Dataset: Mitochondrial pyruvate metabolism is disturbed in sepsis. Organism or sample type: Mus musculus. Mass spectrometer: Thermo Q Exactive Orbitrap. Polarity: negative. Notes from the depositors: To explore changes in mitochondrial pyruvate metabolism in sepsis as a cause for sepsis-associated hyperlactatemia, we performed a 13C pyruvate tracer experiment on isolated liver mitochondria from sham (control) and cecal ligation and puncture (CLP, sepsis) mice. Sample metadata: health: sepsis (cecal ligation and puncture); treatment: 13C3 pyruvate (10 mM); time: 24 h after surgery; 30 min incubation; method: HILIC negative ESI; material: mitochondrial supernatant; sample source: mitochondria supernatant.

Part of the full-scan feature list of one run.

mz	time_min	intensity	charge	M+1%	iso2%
508.347	24.44	3.0e5	-	-	-
540.337	24.45	5.3e5	-	-	-
241.191	24.46	4.0e5	-	-	-
552.365	24.47	3.4e5	-	-	-
323.196	24.48	3.2e5	-	-	-
200.129	24.49	3.8e6	1	12	-
285.181	24.51	1.3e6	-	-	-
299.196	24.51	4.1e5	-	-	-
301.175	24.52	5.6e5	-	-	-
536.370	24.52	3.6e5	-	-	-
525.354	24.53	2.1e6	1	31	-
243.123	24.53	4.4e5	-	-	-
345.201	24.53	3.8e5	-	-	-
213.132	24.54	3.4e5	-	-	-
327.191	24.56	7.2e5	-	-	-
301.183	24.56	3.1e5	-	-	-
481.328	24.57	5.4e5	-	-	-
157.051	24.57	3.2e5	-	-	-
213.169	24.58	6.5e5	-	-	-
575.390	24.58	3.3e5	-	-	-
183.102	24.60	3.3e5	-	-	-
154.124	24.60	3.0e5	-	-	-
267.170	24.61	4.9e5	-	-	-
344.169	24.63	3.3e5	-	-	-
208.098	24.65	3.6e5	-	-	-
86.061	24.65	3.0e5	-	-	-
367.295	24.65	3.0e5	-	-	-
197.118	24.66	1.8e6	1	13	-
312.126	24.66	1.4e6	-	-	-
574.386	24.66	8.4e5	-	-	-
301.248	24.66	7.2e5	-	-	-
330.190	24.66	7.1e5	-	-	-
147.030	24.66	6.7e5	-	-	-
311.168	24.66	6.5e5	-	-	-
251.176	24.66	6.0e5	-	-	-
283.201	24.66	5.4e5	-	-	-
265.131	24.66	4.2e5	-	-	-
240.123	24.66	3.9e6	-	-	-
258.170	24.66	2.3e6	1	16	-
385.269	24.66	7.8e5	-	-	-
370.258	24.66	5.3e5	-	-	-
225.132	24.66	5.1e5	-	-	-
510.363	24.66	4.0e5	-	-	-
341.279	24.66	3.4e5	-	-	-
195.102	24.66	3.3e5	-	-	-
142.124	24.68	5.2e6	1	8	-
566.454	24.68	2.6e6	1	35	-
328.175	24.68	1.1e6	-	-	-
340.303	24.68	9.1e5	-	-	-
278.139	24.68	3.4e5	-	-	-
309.181	24.68	3.0e5	-	-	-
338.268	24.69	6.6e5	-	-	-
241.127	24.69	5.0e5	-	-	-
239.148	24.69	3.1e5	-	-	-
344.206	24.70	5.6e6	1	18	-
310.165	24.70	3.3e6	-	-	-
156.106	24.70	4.7e5	-	-	-
250.108	24.70	3.8e5	-	-	-
225.113	24.70	3.4e5	-	-	-
313.129	24.70	3.0e5	-	-	-
512.342	24.71	9.8e5	-	-	-
292.154	24.72	9.5e5	-	-	-
234.113	24.73	5.8e5	-	-	-
191.108	24.73	4.9e5	-	-	-
339.300	24.74	4.5e6	-	-	-
511.339	24.74	3.2e6	-	-	-
283.238	24.74	1.3e6	-	-	-
320.162	24.74	1.2e6	-	-	-
306.181	24.74	6.2e5	-	-	-
322.159	24.74	4.1e5	-	-	-
357.310	24.74	3.8e5	-	-	-
340.284	24.74	3.8e5	-	-	-
454.280	24.74	3.2e5	-	-	-
242.175	24.75	6.9e6	1	15	-
185.137	24.75	3.6e5	-	-	-
344.261	24.76	7.8e5	-	-	-
370.185	24.77	1.4e6	1	21	-
167.071	24.77	7.0e5	-	-	-
345.274	24.77	5.9e5	-	-	-
166.124	24.77	5.2e5	-	-	-
157.100	24.79	3.2e5	-	-	-
184.134	24.80	3.3e6	-	-	-
266.139	24.80	2.1e6	1	16	-
267.207	24.80	7.1e5	-	-	-
456.296	24.80	4.2e5	-	-	-
271.154	24.80	3.2e5	-	-	-
343.258	24.81	3.9e6	-	-	-
340.138	24.81	8.9e5	-	-	-
285.254	24.81	6.2e5	-	-	-
225.160	24.81	5.9e5	-	-	-
372.201	24.81	5.5e5	-	-	-
140.144	24.81	3.3e5	-	-	-
315.199	24.81	3.2e5	-	-	-
327.199	24.82	4.1e5	-	-	-
241.144	24.82	3.3e5	-	-	-
243.171	24.83	4.0e6	-	-	-
230.147	24.83	2.9e6	-	-	-
324.144	24.85	9.7e5	-	-	-
213.149	24.86	1.0e6	-	-	-
411.121	24.86	6.7e5	-	-	-
302.196	24.87	2.1e6	1	18	-
289.164	24.87	9.1e5	-	-	-
138.092	24.87	7.6e5	-	-	-
209.118	24.87	7.2e5	-	-	-
313.184	24.87	7.1e5	-	-	-
244.174	24.87	5.5e5	-	-	-
340.175	24.88	7.0e5	-	-	-
239.111	24.88	4.4e5	-	-	-
312.180	24.90	4.3e6	-	-	-
296.149	24.90	1.5e6	-	-	-
315.227	24.90	7.7e5	-	-	-
255.207	24.90	6.9e5	-	-	-
427.317	24.90	3.5e5	-	-	-
134.025	24.90	3.4e5	-	-	-
342.154	24.90	3.2e5	-	-	-
238.108	24.91	3.5e6	-	-	-
113.024	24.91	2.1e6	-	-	-
220.097	24.91	6.6e5	-	-	-
306.133	24.92	5.6e5	-	-	-
556.361	24.93	5.9e5	-	-	-
334.177	24.95	4.9e5	-	-	-
329.206	24.96	9.0e5	-	-	-
226.139	24.96	4.2e5	-	-	-
323.196	24.96	4.1e5	-	-	-
250.217	24.97	3.0e5	-	-	-
375.277	24.99	9.8e5	-	-	-
341.206	24.99	7.6e5	-	-	-
401.328	24.99	3.5e5	-	-	-
280.199	24.99	3.0e5	-	-	-
509.360	25.00	1.8e6	1	31	-
186.077	25.00	9.3e5	-	-	-
282.198	25.00	5.7e5	-	-	-
229.163	25.01	1.7e6	-	-	-
483.307	25.01	3.4e5	-	-	-
156.100	25.02	4.8e5	-	-	-
320.179	25.02	3.2e5	-	-	-
280.184	25.02	3.2e5	-	-	-
318.182	25.04	8.6e5	-	-	-
377.274	25.04	3.8e5	-	-	-
316.167	25.04	3.5e5	-	-	-
268.154	25.05	4.5e6	1	15	-
314.196	25.05	1.7e6	-	-	-
255.179	25.05	6.7e5	-	-	-
407.254	25.05	4.7e5	-	-	-
348.235	25.05	4.5e5	-	-	-
236.096	25.05	3.7e5	-	-	-
312.144	25.05	3.2e5	-	-	-
211.153	25.06	2.4e6	-	-	-
352.156	25.06	8.8e5	-	-	-
253.168	25.06	5.1e5	-	-	-
237.160	25.06	5.0e5	-	-	-
393.201	25.06	3.8e5	-	-	-
306.170	25.06	3.1e5	-	-	-
321.180	25.07	6.5e5	-	-	-
280.183	25.08	3.1e5	-	-	-
143.108	25.09	6.5e6	-	-	-
347.232	25.09	1.6e6	-	-	-
128.072	25.09	7.1e5	-	-	-
178.124	25.09	3.7e5	-	-	-
356.079	25.09	3.2e5	-	-	-
254.175	25.10	4.6e6	-	-	-
354.190	25.10	2.6e6	1	21	-
277.191	25.10	5.1e5	-	-	-
199.145	25.10	3.8e5	-	-	-
152.072	25.11	3.5e5	-	-	-
165.128	25.11	3.1e5	-	-	-
280.199	25.11	3.0e5	-	-	-
252.196	25.11	1.5e6	1	18	-
144.111	25.11	6.0e5	-	-	-
153.092	25.13	6.3e5	-	-	-
187.134	25.13	3.9e5	-	-	-
325.175	25.13	3.0e5	-	-	-
225.149	25.14	5.9e5	-	-	-
234.149	25.14	3.3e5	-	-	-
212.137	25.14	3.1e5	-	-	-
239.176	25.15	5.4e5	-	-	-
401.264	25.15	3.2e5	-	-	-
338.159	25.15	3.0e5	-	-	-
296.204	25.16	8.6e5	-	-	-
222.113	25.18	1.4e6	-	-	-
303.227	25.18	1.1e6	-	-	-
294.134	25.18	3.6e5	-	-	-
227.176	25.18	3.2e5	-	-	-
227.140	25.18	3.0e5	-	-	-
413.264	25.19	6.6e5	-	-	-
522.355	25.19	5.8e5	-	-	-
343.222	25.19	3.0e5	-	-	-
367.295	25.20	7.6e5	-	-	-
285.189	25.20	4.4e5	-	-	-
320.185	25.20	3.2e5	-	-	-
295.238	25.21	4.9e5	-	-	-
355.258	25.22	1.4e6	-	-	-
280.154	25.22	1.0e6	-	-	-
344.169	25.23	5.1e5	-	-	-
295.201	25.24	4.7e6	-	-	-
357.237	25.24	1.8e6	-	-	-
348.193	25.24	8.5e5	-	-	-
412.142	25.24	3.5e5	-	-	-
284.186	25.25	2.6e6	-	-	-
239.148	25.25	3.3e5	-	-	-
305.222	25.25	3.0e5	-	-	-
540.374	25.26	3.8e5	-	-	-
296.185	25.27	9.4e6	1	18	-
201.149	25.27	4.6e5	-	-	-
194.082	25.27	3.9e5	-	-	-
372.321	25.27	3.7e5	-	-	-
208.101	25.27	3.6e5	-	-	-
284.149	25.28	2.6e6	-	-	-
358.241	25.28	4.1e5	-	-	-
298.220	25.28	3.9e5	-	-	-
230.176	25.28	3.7e5	-	-	-
265.131	25.28	3.7e5	-	-	-
209.105	25.29	1.3e6	-	-	-
625.443	25.29	7.8e5	1	38	-
328.248	25.29	5.2e5	-	-	-
194.155	25.29	4.9e5	-	-	-
314.224	25.29	4.0e5	-	-	-
297.217	25.31	2.0e6	-	-	-
539.370	25.31	1.4e6	-	-	-
301.212	25.32	1.0e6	-	-	-
285.153	25.32	3.6e5	-	-	-
252.160	25.33	2.0e6	-	-	-
241.192	25.33	1.0e6	-	-	-
172.958	25.33	5.3e5	-	-	-
207.150	25.34	9.9e5	-	-	-
134.025	25.35	3.0e5	-	-	-
98.061	25.36	4.1e6	-	-	-
303.191	25.36	2.6e6	1	15	-
271.173	25.36	3.3e5	-	-	-
553.386	25.37	1.4e6	1	32	-
312.126	25.37	1.3e6	1	18	-
236.201	25.37	6.8e5	-	-	-
355.294	25.37	5.7e5	-	-	-
151.076	25.37	3.3e5	-	-	-
555.366	25.37	3.2e5	-	-	-
154.124	25.38	1.1e6	-	-	-
537.354	25.38	3.7e5	-	-	-
242.164	25.38	3.2e5	-	-	-
481.328	25.39	1.2e6	1	29	-
242.167	25.39	5.6e5	-	-	-
240.153	25.39	4.4e5	-	-	-
467.312	25.40	9.9e5	1	31	-
580.470	25.40	5.7e5	-	-	-
484.339	25.40	5.7e5	-	-	-
536.370	25.40	4.2e5	-	-	-
521.360	25.40	3.3e5	-	-	-
171.150	25.41	1.8e6	-	-	-
258.189	25.42	5.5e5	-	-	-
86.061	25.42	3.0e5	-	-	-
413.301	25.43	1.0e6	-	-	-
293.163	25.43	3.5e5	-	-	-
253.144	25.44	1.3e6	-	-	-
264.244	25.44	5.7e5	-	-	-
265.199	25.44	4.0e5	-	-	-
257.186	25.45	3.5e6	-	-	-
233.118	25.45	2.1e6	-	-	-
184.170	25.45	1.6e6	-	-	-
272.149	25.45	6.6e5	-	-	-
372.257	25.45	3.0e5	-	-	-
425.337	25.46	6.9e6	1	25	-
523.375	25.46	1.3e6	-	-	-
498.354	25.46	8.8e5	-	-	-
342.190	25.46	7.9e5	-	-	-
255.171	25.46	5.0e5	-	-	-
343.258	25.47	5.3e6	-	-	-
322.163	25.47	4.7e5	-	-	-
291.170	25.47	3.7e5	-	-	-
317.206	25.48	1.5e6	1	19	-
209.154	25.48	3.7e5	-	-	-
525.391	25.49	1.9e6	1	31	-
524.379	25.49	3.8e5	-	-	-
198.150	25.51	2.9e6	1	12	-
283.238	25.51	2.1e6	-	-	-
126.092	25.51	3.2e5	-	-	-
399.285	25.51	3.2e5	-	-	-
345.245	25.52	2.3e6	-	-	-
325.212	25.54	1.0e6	-	-	-
315.179	25.54	4.3e5	-	-	-
284.241	25.54	4.1e5	-	-	-
511.375	25.55	1.3e6	-	-	-
213.149	25.56	8.6e5	-	-	-
284.131	25.56	8.0e5	-	-	-
386.253	25.56	4.3e5	-	-	-
356.278	25.57	4.0e5	-	-	-
297.181	25.57	3.5e5	-	-	-
234.121	25.57	3.5e5	-	-	-
144.111	25.57	3.4e5	-	-	-
284.222	25.58	1.1e7	1	16	-
142.124	25.58	6.0e6	1	9	-
320.198	25.58	1.2e6	-	-	-
350.232	25.58	8.5e5	-	-	-
322.195	25.58	3.7e5	-	-	-
339.227	25.59	1.8e6	-	-	-
343.303	25.59	1.5e6	-	-	-
512.379	25.60	3.9e5	-	-	-
371.290	25.61	3.5e5	-	-	-
355.230	25.61	3.0e5	-	-	-
397.306	25.62	1.1e6	-	-	-
260.165	25.62	5.9e5	-	-	-
337.284	25.63	2.3e6	1	22	-
336.180	25.64	3.0e5	-	-	-
342.299	25.65	7.3e6	-	-	-
253.163	25.65	3.1e5	-	-	-
127.113	25.66	3.6e5	-	-	-
340.230	25.67	3.5e5	-	-	-
130.087	25.68	3.1e5	-	-	-
310.237	25.69	4.6e5	-	-	-
282.170	25.71	2.8e6	-	-	-
156.895	25.71	3.5e5	-	-	-
211.134	25.72	6.4e6	1	13	-
227.128	25.73	2.0e6	-	-	-
201.149	25.73	1.5e6	-	-	-
183.139	25.73	1.4e6	-	-	-
145.087	25.73	1.3e6	-	-	-
304.167	25.73	3.9e5	-	-	-
135.045	25.73	3.1e5	-	-	-
328.284	25.74	4.7e6	1	22	-
196.134	25.74	2.4e6	1	13	-
214.144	25.74	2.3e6	1	14	-
226.181	25.74	1.8e6	1	14	-
267.207	25.74	7.3e5	-	-	-
193.123	25.74	5.4e5	-	-	-
215.165	25.74	3.0e5	-	-	-
287.204	25.75	3.4e5	-	-	-
495.343	25.75	3.3e5	-	-	-
318.227	25.76	1.0e6	-	-	-
337.211	25.76	9.3e5	-	-	-
363.227	25.76	8.0e5	-	-	-
338.196	25.77	8.9e5	-	-	-
196.170	25.77	6.5e5	-	-	-
283.210	25.78	4.1e6	1	7	-
243.159	25.79	1.3e6	-	-	-
359.225	25.79	4.5e5	-	-	-
251.152	25.79	3.1e5	-	-	-
357.310	25.80	6.7e5	-	-	-
286.201	25.81	1.9e6	-	-	-
327.227	25.81	1.8e6	-	-	-
262.144	25.81	5.9e5	-	-	-
220.134	25.81	5.9e5	-	-	-
185.118	25.82	4.1e5	-	-	-
308.185	25.83	1.4e6	-	-	-
359.253	25.83	1.4e6	-	-	-
155.108	25.83	7.9e5	-	-	-
336.193	25.83	3.2e5	-	-	-
301.220	25.83	3.0e5	-	-	-
269.222	25.85	4.2e5	-	-	-
283.190	25.86	3.4e5	-	-	-
223.133	25.87	9.9e5	-	-	-
100.077	25.87	9.0e5	-	-	-
203.056	25.87	3.1e5	-	-	-
360.256	25.87	3.0e5	-	-	-
264.196	25.88	2.6e6	-	-	-
298.274	25.88	1.2e6	-	-	-
250.217	25.88	4.0e5	-	-	-
248.165	25.88	3.1e5	-	-	-
224.027	25.88	3.1e5	-	-	-
320.185	25.88	3.0e5	-	-	-
310.201	25.89	8.6e6	1	18	-
239.059	25.89	7.0e6	1	6	10
160.893	25.89	4.8e5	-	-	-
297.046	25.89	4.5e5	-	-	-
159.894	25.89	4.4e5	-	-	-
240.196	25.89	3.8e5	-	-	-
309.181	25.89	3.4e5	-	-	-
393.238	25.89	3.3e5	-	-	-
223.028	25.90	2.2e6	-	-	-
192.139	25.90	9.2e5	-	-	-
324.180	25.90	7.0e5	-	-	-
335.209	25.90	5.3e5	-	-	-
172.909	25.90	3.1e5	-	-	-
321.253	25.91	4.4e5	-	-	-
329.243	25.92	1.9e6	-	-	-
383.290	25.92	6.6e5	-	-	-
102.056	25.93	2.1e6	-	-	-
240.059	25.93	1.1e6	-	-	-
445.186	25.93	3.7e5	-	-	-
423.321	25.93	3.3e5	-	-	-
359.195	25.93	3.0e5	-	-	-
162.893	25.94	6.3e5	-	-	-
415.353	25.94	3.0e5	-	-	-
411.321	25.95	7.6e5	-	-	-
186.150	25.96	1.8e6	1	14	-
368.206	25.97	5.5e5	-	-	-
282.226	25.97	3.9e5	-	-	-
325.200	25.98	5.4e5	-	-	-
292.191	25.99	1.8e6	1	20	-
484.375	25.99	5.1e5	-	-	-
325.284	25.99	3.8e5	-	-	-
370.233	25.99	3.7e5	-	-	-
343.222	25.99	3.1e5	-	-	-
334.248	26.00	3.4e6	1	23	-
175.910	26.00	3.6e5	-	-	-
271.173	26.00	3.2e5	-	-	-
176.909	26.01	9.5e5	-	-	-
173.909	26.01	5.3e5	-	-	-
427.353	26.01	4.9e5	-	-	-
327.264	26.01	4.8e5	-	-	-
330.246	26.01	3.9e5	-	-	-
316.211	26.04	1.4e6	-	-	-
174.908	26.04	5.9e5	-	-	-
